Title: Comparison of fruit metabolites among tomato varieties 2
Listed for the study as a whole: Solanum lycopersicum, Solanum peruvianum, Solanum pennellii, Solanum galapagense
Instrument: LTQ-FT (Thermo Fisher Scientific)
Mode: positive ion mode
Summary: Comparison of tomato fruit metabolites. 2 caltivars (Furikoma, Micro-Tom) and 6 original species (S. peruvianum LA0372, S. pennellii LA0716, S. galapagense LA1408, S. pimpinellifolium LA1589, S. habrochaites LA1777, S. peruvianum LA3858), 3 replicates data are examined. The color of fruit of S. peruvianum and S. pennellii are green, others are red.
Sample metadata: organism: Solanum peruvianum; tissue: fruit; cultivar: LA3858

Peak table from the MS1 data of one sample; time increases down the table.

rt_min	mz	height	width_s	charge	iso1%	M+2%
55.90	810.345	9.9e3	22	-	-	-
55.90	1123.639	8.4e3	21	-	-	-
55.90	267.948	8.4e3	19	-	-	-
55.98	1139.653	1.3e4	14	-	-	-
56.01	610.243	4.5e3	21	-	-	-
56.04	609.317	4.0e3	19	-	-	-
56.09	235.184	4.0e3	14	-	-	-
56.12	821.409	6.1e3	13	-	-	-
56.14	1115.568	8.6e3	21	-	-	-
56.20	1080.556	7.8e3	13	-	-	-
56.20	215.849	6.7e3	18	-	-	-
56.28	267.951	5.3e4	45	-	-	-
56.30	540.604	5.0e3	16	-	-	-
56.36	609.293	4.3e4	13	-	-	-
56.36	377.043	9.2e3	30	-	-	-
56.36	307.990	3.6e3	14	-	-	-
56.38	265.954	5.2e4	8	-	-	-
56.38	553.262	2.2e4	5	-	-	-
56.46	236.184	2.3e4	8	-	-	-
56.46	308.009	3.8e3	13	-	-	-
56.49	539.627	9.2e3	18	-	-	-
56.49	810.465	6.3e3	32	-	-	-
56.52	310.007	4.0e3	19	-	-	-
56.52	309.987	2.9e3	8	-	-	-
56.54	309.001	5.6e3	10	-	-	-
56.60	534.941	6.9e3	16	-	-	-
56.60	810.346	5.2e3	34	-	-	-
56.62	843.463	6.2e3	14	-	-	-
56.62	609.227	3.2e3	14	-	-	-
56.65	265.954	6.4e4	26	-	-	-
56.65	1218.503	4.2e3	13	-	-	-
56.68	415.449	1.2e4	10	-	-	-
56.68	812.397	4.5e3	14	-	-	-
56.68	811.454	3.9e3	11	-	-	-
56.70	267.951	4.3e4	11	-	-	-
56.73	810.434	2.5e4	10	-	-	-
56.73	1361.270	1.1e4	37	-	-	-
56.73	377.042	8.2e3	11	-	-	-
56.76	236.184	3.5e4	24	-	-	-
56.76	553.598	2.8e4	11	-	-	-
56.76	821.405	5.3e3	11	-	-	-
56.78	1140.663	9.1e3	10	-	-	-
56.78	548.274	6.6e3	14	-	-	-
56.84	540.604	5.1e3	24	-	-	-
56.86	1102.663	6.2e3	11	-	-	-
56.94	265.955	5.3e4	19	-	-	-
